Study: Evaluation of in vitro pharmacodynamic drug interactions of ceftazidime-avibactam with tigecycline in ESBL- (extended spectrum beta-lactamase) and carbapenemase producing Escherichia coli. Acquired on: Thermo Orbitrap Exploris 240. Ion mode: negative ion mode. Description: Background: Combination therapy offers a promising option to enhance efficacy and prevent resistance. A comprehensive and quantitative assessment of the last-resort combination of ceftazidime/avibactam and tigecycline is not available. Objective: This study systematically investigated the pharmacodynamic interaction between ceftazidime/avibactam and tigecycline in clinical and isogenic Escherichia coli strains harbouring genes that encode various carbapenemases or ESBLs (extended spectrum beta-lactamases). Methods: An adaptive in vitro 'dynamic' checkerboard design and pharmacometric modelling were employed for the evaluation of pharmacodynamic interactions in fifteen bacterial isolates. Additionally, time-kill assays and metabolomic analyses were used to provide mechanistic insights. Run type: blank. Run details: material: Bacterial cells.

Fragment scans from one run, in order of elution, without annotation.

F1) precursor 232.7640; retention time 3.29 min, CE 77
peaks = [
    (132.8681, 66),
    (134.8656, 100),
    (232.7641, 11)
]

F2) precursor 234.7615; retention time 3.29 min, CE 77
peaks = [
    (132.8681, 18),
    (134.8655, 100),
    (136.8630, 44),
    (234.7623, 7)
]

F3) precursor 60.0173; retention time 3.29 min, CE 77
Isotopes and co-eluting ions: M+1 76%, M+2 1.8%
peaks = [
    (59.9855, 1),
    (60.0173, 100)
]

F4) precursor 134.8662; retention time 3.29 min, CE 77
peaks = [
    (134.8303, 1),
    (134.8379, 1),
    (134.8655, 100),
    (134.8930, 1)
]

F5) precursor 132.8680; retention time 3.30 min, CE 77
peaks = [
    (65.0148, 3),
    (91.0301, 1),
    (106.0416, 2),
    (132.8681, 100)
]

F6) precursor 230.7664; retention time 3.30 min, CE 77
peaks = [
    (132.8681, 100),
    (230.7666, 4)
]

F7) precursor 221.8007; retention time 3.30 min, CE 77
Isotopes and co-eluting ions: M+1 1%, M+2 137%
peaks = [
    (123.9022, 100),
    (221.8007, 15)
]

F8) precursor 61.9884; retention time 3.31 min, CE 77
peaks = [
    (45.9935, 6),
    (61.9885, 100)
]

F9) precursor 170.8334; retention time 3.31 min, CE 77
peaks = [
    (43.9821, 17),
    (48.5728, 17),
    (59.4013, 16),
    (77.3841, 15),
    (170.8332, 100)
]

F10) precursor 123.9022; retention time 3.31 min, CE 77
peaks = [
    (41.0146, 16),
    (82.0299, 9),
    (82.0414, 20),
    (105.9504, 3),
    (123.9023, 100)
]

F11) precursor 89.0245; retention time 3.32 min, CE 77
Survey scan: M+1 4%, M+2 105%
peaks = [
    (43.0190, 32),
    (70.0156, 15),
    (71.0357, 18),
    (89.0245, 100)
]

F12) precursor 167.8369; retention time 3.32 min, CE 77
peaks = [
    (46.5173, 4),
    (54.7038, 4),
    (62.6838, 4),
    (69.8738, 4),
    (85.8157, 4),
    (97.7382, 4),
    (111.6622, 4),
    (117.7023, 5),
    (132.8681, 100),
    (167.8367, 10)
]

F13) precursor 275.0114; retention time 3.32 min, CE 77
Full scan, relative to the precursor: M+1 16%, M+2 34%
peaks = [
    (65.0147, 10),
    (106.0413, 100),
    (171.9935, 5),
    (275.0096, 11)
]

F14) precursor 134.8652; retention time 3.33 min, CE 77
peaks = [
    (134.8305, 1),
    (134.8655, 100),
    (134.8928, 1),
    (134.9083, 1)
]

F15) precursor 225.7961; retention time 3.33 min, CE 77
peaks = [
    (123.9021, 29),
    (125.8999, 100),
    (127.8974, 25),
    (225.7956, 17)
]

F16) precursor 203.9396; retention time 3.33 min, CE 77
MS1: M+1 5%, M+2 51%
peaks = [
    (65.0148, 3),
    (106.0412, 100),
    (114.9366, 4),
    (125.9002, 6),
    (203.9407, 5)
]

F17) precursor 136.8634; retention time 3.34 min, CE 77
peaks = [
    (59.0139, 8),
    (92.9771, 5),
    (94.9806, 1),
    (136.8630, 100)
]

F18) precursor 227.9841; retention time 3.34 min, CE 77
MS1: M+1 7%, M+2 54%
peaks = [
    (103.1409, 4),
    (106.0412, 100),
    (125.8999, 49),
    (127.8976, 39),
    (183.9946, 5)
]

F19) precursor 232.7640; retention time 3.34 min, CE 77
peaks = [
    (132.8680, 77),
    (134.8655, 100),
    (214.9137, 4),
    (232.7643, 9)
]

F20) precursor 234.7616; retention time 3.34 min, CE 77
peaks = [
    (132.8680, 16),
    (134.8655, 100),
    (136.8629, 43),
    (234.7615, 9)
]

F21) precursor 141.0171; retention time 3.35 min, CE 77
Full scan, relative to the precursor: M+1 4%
peaks = [
    (59.0139, 100)
]

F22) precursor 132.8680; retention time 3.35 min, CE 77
peaks = [
    (65.0146, 2),
    (106.0411, 1),
    (132.8681, 100)
]

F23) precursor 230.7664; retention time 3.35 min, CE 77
peaks = [
    (132.8680, 100),
    (230.7674, 3)
]

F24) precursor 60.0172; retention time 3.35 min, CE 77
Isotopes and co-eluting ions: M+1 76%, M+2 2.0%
peaks = [
    (59.9855, 2),
    (60.0173, 100)
]

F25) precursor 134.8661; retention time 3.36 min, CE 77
peaks = [
    (134.8306, 1),
    (134.8656, 100),
    (134.8935, 1)
]

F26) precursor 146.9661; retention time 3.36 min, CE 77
peaks = [
    (45.9935, 5),
    (61.9884, 100)
]

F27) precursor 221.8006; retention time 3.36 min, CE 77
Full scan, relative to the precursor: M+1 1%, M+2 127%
peaks = [
    (123.9022, 100),
    (221.8011, 16)
]

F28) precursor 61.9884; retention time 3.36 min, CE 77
peaks = [
    (45.9936, 9),
    (48.9343, 1),
    (61.9884, 100)
]

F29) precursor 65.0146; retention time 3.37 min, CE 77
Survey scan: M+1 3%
peaks = [
    (64.0067, 4),
    (65.0146, 100)
]

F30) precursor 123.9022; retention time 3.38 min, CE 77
peaks = [
    (41.0145, 24),
    (44.0302, 3),
    (82.0298, 9),
    (82.0411, 19),
    (123.9022, 100)
]

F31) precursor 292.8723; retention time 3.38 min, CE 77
peaks = [
    (94.1295, 5),
    (96.9605, 6),
    (106.0413, 30),
    (123.9022, 9),
    (194.9731, 29),
    (220.1467, 56),
    (221.1550, 100),
    (224.9191, 5),
    (236.1058, 58),
    (274.8813, 17)
]

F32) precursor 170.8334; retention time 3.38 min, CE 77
peaks = [
    (73.0245, 34),
    (127.9391, 28),
    (170.8338, 100)
]

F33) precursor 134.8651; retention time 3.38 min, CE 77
peaks = [
    (134.8309, 1),
    (134.8656, 100),
    (134.8933, 2),
    (134.9078, 1),
    (135.0457, 1)
]

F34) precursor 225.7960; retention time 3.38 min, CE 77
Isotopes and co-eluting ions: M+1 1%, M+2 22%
peaks = [
    (123.9022, 26),
    (125.8999, 100),
    (127.8975, 22),
    (225.7956, 19)
]

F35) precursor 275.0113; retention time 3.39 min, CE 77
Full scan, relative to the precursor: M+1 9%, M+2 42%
peaks = [
    (93.1320, 10),
    (106.0412, 100),
    (129.3630, 10),
    (133.8497, 11)
]

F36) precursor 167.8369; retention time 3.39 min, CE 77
peaks = [
    (41.0901, 3),
    (48.3983, 4),
    (62.8377, 4),
    (112.5333, 4),
    (132.8679, 100),
    (157.2528, 4),
    (167.8368, 7)
]

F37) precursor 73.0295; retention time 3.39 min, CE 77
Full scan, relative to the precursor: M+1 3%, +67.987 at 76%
peaks = [
    (42.3603, 2),
    (73.0296, 100)
]

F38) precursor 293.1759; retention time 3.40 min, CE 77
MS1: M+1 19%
peaks = [
    (71.0143, 5),
    (96.9604, 4),
    (106.0414, 5),
    (192.1156, 11),
    (194.9742, 11),
    (220.1469, 58),
    (221.1548, 100),
    (236.1058, 60),
    (236.1345, 6),
    (274.8805, 16)
]

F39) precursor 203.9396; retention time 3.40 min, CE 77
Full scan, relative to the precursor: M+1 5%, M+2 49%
peaks = [
    (106.0412, 100),
    (123.9026, 4),
    (125.9001, 6),
    (203.9397, 12)
]

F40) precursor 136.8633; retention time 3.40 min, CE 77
peaks = [
    (49.9735, 1),
    (59.0140, 10),
    (92.9772, 6),
    (94.9796, 1),
    (136.8629, 100)
]

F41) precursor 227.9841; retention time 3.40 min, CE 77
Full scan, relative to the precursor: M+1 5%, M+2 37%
peaks = [
    (106.0412, 100),
    (125.9000, 35),
    (127.8974, 33),
    (183.9937, 7)
]

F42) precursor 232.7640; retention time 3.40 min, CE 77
peaks = [
    (132.8680, 75),
    (134.8655, 100),
    (232.7640, 12)
]

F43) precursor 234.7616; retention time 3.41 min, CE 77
peaks = [
    (66.0099, 3),
    (132.8680, 20),
    (134.8655, 100),
    (136.8630, 46),
    (234.7605, 7)
]

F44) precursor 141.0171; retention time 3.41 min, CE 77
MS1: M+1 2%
peaks = [
    (59.0139, 100)
]

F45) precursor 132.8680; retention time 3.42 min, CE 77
peaks = [
    (65.0146, 1),
    (132.8680, 100)
]

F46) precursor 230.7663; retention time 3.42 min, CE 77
peaks = [
    (132.8680, 100),
    (230.7658, 4)
]

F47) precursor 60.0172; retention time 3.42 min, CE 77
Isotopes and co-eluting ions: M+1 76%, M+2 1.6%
peaks = [
    (59.9855, 1),
    (60.0173, 100)
]

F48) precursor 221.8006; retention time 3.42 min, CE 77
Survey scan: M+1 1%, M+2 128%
peaks = [
    (123.9022, 100),
    (221.8001, 12)
]

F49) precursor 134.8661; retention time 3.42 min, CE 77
peaks = [
    (134.8306, 1),
    (134.8655, 100),
    (134.8935, 1)
]

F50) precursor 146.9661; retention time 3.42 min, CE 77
peaks = [
    (41.0146, 5),
    (45.9935, 3),
    (57.9759, 4),
    (61.9884, 100),
    (65.0148, 5),
    (67.0480, 3)
]

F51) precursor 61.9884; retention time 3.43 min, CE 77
peaks = [
    (45.9935, 9),
    (61.9884, 100)
]

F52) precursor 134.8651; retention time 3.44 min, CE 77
peaks = [
    (134.8655, 100),
    (134.8937, 2),
    (134.9074, 1),
    (135.0450, 1)
]

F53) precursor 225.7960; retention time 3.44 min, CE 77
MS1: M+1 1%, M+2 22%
peaks = [
    (123.9022, 26),
    (125.8999, 100),
    (127.8975, 25),
    (225.7961, 19)
]

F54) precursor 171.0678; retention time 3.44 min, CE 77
peaks = [
    (144.0571, 59),
    (171.0675, 100)
]

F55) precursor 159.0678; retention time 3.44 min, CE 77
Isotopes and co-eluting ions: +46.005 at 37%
peaks = [
    (51.9661, 22),
    (65.0146, 23),
    (114.9206, 100),
    (116.9293, 26)
]

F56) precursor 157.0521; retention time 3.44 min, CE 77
peaks = [
    (59.0140, 100),
    (112.9227, 89),
    (130.0421, 20),
    (157.0521, 19)
]

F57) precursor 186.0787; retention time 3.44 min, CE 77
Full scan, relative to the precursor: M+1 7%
peaks = [
    (64.0004, 42),
    (96.1231, 41),
    (106.0410, 92),
    (121.0519, 100)
]

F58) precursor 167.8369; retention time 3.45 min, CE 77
peaks = [
    (78.0074, 3),
    (132.8681, 100),
    (167.8370, 17)
]

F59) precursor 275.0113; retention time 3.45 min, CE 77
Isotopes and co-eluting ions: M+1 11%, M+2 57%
peaks = [
    (56.9724, 14),
    (106.0413, 100),
    (159.0018, 14),
    (183.9919, 13)
]

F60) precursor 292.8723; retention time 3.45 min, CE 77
peaks = [
    (106.0414, 18),
    (123.9027, 5),
    (180.0717, 5),
    (192.1161, 7),
    (193.1601, 5),
    (194.9739, 28),
    (220.1471, 53),
    (221.1549, 100),
    (236.1059, 63),
    (274.8817, 21)
]
